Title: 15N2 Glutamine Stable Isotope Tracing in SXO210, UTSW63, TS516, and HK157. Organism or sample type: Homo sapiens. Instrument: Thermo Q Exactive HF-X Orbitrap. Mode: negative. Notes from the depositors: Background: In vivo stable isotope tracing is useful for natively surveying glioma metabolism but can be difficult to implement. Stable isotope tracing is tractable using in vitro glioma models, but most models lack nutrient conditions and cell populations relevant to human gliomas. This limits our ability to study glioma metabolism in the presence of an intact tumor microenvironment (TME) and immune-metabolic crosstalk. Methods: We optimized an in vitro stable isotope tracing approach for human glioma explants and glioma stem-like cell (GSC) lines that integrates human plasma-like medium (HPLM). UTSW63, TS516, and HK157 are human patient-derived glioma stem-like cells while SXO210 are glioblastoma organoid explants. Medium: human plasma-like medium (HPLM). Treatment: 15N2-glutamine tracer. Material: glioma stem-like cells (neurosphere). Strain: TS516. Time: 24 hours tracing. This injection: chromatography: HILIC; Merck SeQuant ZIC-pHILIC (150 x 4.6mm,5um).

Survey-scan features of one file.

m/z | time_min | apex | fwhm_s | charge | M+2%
189.976 | 6.16 | 7.9e4 | 7 | - | -
335.033 | 6.16 | 6.2e4 | 7 | - | -
172.985 | 6.16 | 5.3e4 | 6 | - | -
190.994 | 6.16 | 4.8e4 | 9 | - | -
365.044 | 6.16 | 4.7e4 | 5 | - | -
293.023 | 6.16 | 4.6e4 | 7 | - | -
233.002 | 6.16 | 4.5e4 | 7 | - | -
482.870 | 6.16 | 4.4e4 | 33 | - | -
230.047 | 6.18 | 2.4e5 | 9 | - | -
248.918 | 6.18 | 6.6e4 | 10 | - | -
215.129 | 6.20 | 4.8e4 | 9 | - | -
203.023 | 6.22 | 9.4e4 | 14 | - | -
119.011 | 6.22 | 5.9e4 | 13 | - | -
220.944 | 6.24 | 2.5e5 | 63 | - | -
236.918 | 6.24 | 1.5e5 | 59 | - | -
318.921 | 6.24 | 1.4e5 | 19 | - | -
204.970 | 6.24 | 1.2e5 | 61 | - | -
302.890 | 6.24 | 1.1e5 | 15 | - | -
146.045 | 6.24 | 1.0e5 | 8 | - | -
286.973 | 6.24 | 8.9e4 | 18 | - | -
368.919 | 6.24 | 7.6e4 | 20 | - | -
466.953 | 6.24 | 5.4e4 | 15 | - | -
400.867 | 6.24 | 4.9e4 | 27 | - | -
498.901 | 6.24 | 4.7e4 | 37 | - | -
172.958 | 6.26 | 7.6e5 | 9 | - | -
384.893 | 6.26 | 8.3e4 | 30 | - | -
376.963 | 6.26 | 7.1e4 | 25 | - | -
204.913 | 6.26 | 6.2e4 | 15 | - | -
416.898 | 6.26 | 5.9e4 | 20 | - | -
262.955 | 6.28 | 4.0e5 | 57 | - | -
246.981 | 6.28 | 3.0e5 | 59 | - | -
344.958 | 6.28 | 2.6e5 | 19 | - | -
278.929 | 6.28 | 1.9e5 | 55 | - | -
328.984 | 6.28 | 1.5e5 | 23 | - | -
426.961 | 6.28 | 1.3e5 | 15 | - | -
203.023 | 6.28 | 1.3e5 | 19 | - | -
263.012 | 6.28 | 1.1e5 | 55 | - | -
400.924 | 6.28 | 1.0e5 | 28 | - | -
138.987 | 6.28 | 9.5e4 | 23 | - | -
196.983 | 6.28 | 6.4e4 | 21 | - | -
482.927 | 6.28 | 5.9e4 | 28 | - | -
318.864 | 6.28 | 5.5e4 | 23 | - | -
508.964 | 6.28 | 4.8e4 | 21 | - | -
201.025 | 6.30 | 9.1e5 | 55 | - | -
128.010 | 6.30 | 3.7e5 | 27 | - | -
220.887 | 6.30 | 1.1e5 | 18 | - | -
334.895 | 6.30 | 5.6e4 | 26 | - | -
256.995 | 6.30 | 4.6e4 | 16 | - | -
110.036 | 6.32 | 6.0e5 | 18 | - | -
307.112 | 6.32 | 2.0e5 | 9 | 1 | -
302.947 | 6.32 | 1.5e5 | 58 | - | -
384.951 | 6.32 | 1.1e5 | 14 | - | -
442.935 | 6.32 | 1.0e5 | 27 | - | -
278.986 | 6.32 | 8.7e4 | 55 | - | -
229.134 | 6.32 | 7.4e4 | 9 | - | -
466.896 | 6.32 | 5.4e4 | 14 | - | -
381.008 | 6.32 | 5.2e4 | 8 | - | -
458.909 | 6.32 | 5.1e4 | 27 | - | -
99.006 | 6.34 | 3.0e5 | 31 | - | -
360.932 | 6.34 | 1.7e5 | 30 | - | -
345.015 | 6.34 | 9.6e4 | 16 | - | -
376.906 | 6.34 | 5.4e4 | 28 | - | -
450.922 | 6.34 | 4.9e4 | 13 | - | -
152.002 | 6.36 | 2.1e5 | 8 | - | -
410.987 | 6.36 | 7.1e4 | 22 | - | -
248.057 | 6.36 | 5.5e4 | 58 | - | -
201.013 | 6.37 | 2.9e5 | 7 | - | -
198.038 | 6.37 | 2.8e5 | 7 | - | -
74.025 | 6.37 | 2.7e5 | 9 | - | -
283.028 | 6.37 | 1.2e5 | 20 | - | -
138.017 | 6.37 | 1.0e5 | 7 | - | -
220.020 | 6.37 | 6.2e4 | 7 | - | -
216.986 | 6.37 | 5.1e4 | 6 | - | -
151.061 | 6.41 | 4.9e5 | 5 | - | -
202.029 | 6.41 | 6.2e4 | 23 | - | -
210.038 | 6.43 | 1.5e5 | 8 | - | -
364.087 | 6.43 | 1.2e5 | 10 | - | -
150.017 | 6.43 | 7.0e4 | 7 | - | -
112.017 | 6.45 | 1.7e5 | 3 | - | -
156.993 | 6.45 | 1.0e5 | 33 | - | -
173.056 | 6.45 | 8.1e4 | 26 | - | -
265.080 | 6.45 | 7.0e4 | 8 | - | -
283.081 | 6.45 | 4.8e4 | 10 | - | -
199.072 | 6.45 | 4.7e4 | 10 | - | -
282.084 | 6.47 | 7.9e5 | 12 | 1 | -
140.986 | 6.47 | 2.0e5 | 16 | - | -
197.056 | 6.47 | 1.7e5 | 9 | - | -
198.074 | 6.47 | 1.7e5 | 8 | - | -
224.849 | 6.47 | 7.7e4 | 9 | - | -
278.062 | 6.47 | 7.4e4 | 7 | - | -
214.048 | 6.47 | 5.8e4 | 8 | - | -
253.117 | 6.47 | 5.4e4 | 7 | - | -
374.136 | 6.47 | 5.2e4 | 7 | - | -
380.061 | 6.47 | 5.1e4 | 8 | - | -
400.000 | 6.47 | 4.6e4 | 10 | - | -
156.954 | 6.47 | 4.5e4 | 54 | - | -
156.007 | 6.49 | 3.2e5 | 7 | - | -
112.017 | 6.49 | 2.8e5 | 5 | - | -
212.033 | 6.49 | 2.4e5 | 8 | - | -
157.003 | 6.49 | 1.8e5 | 6 | - | -
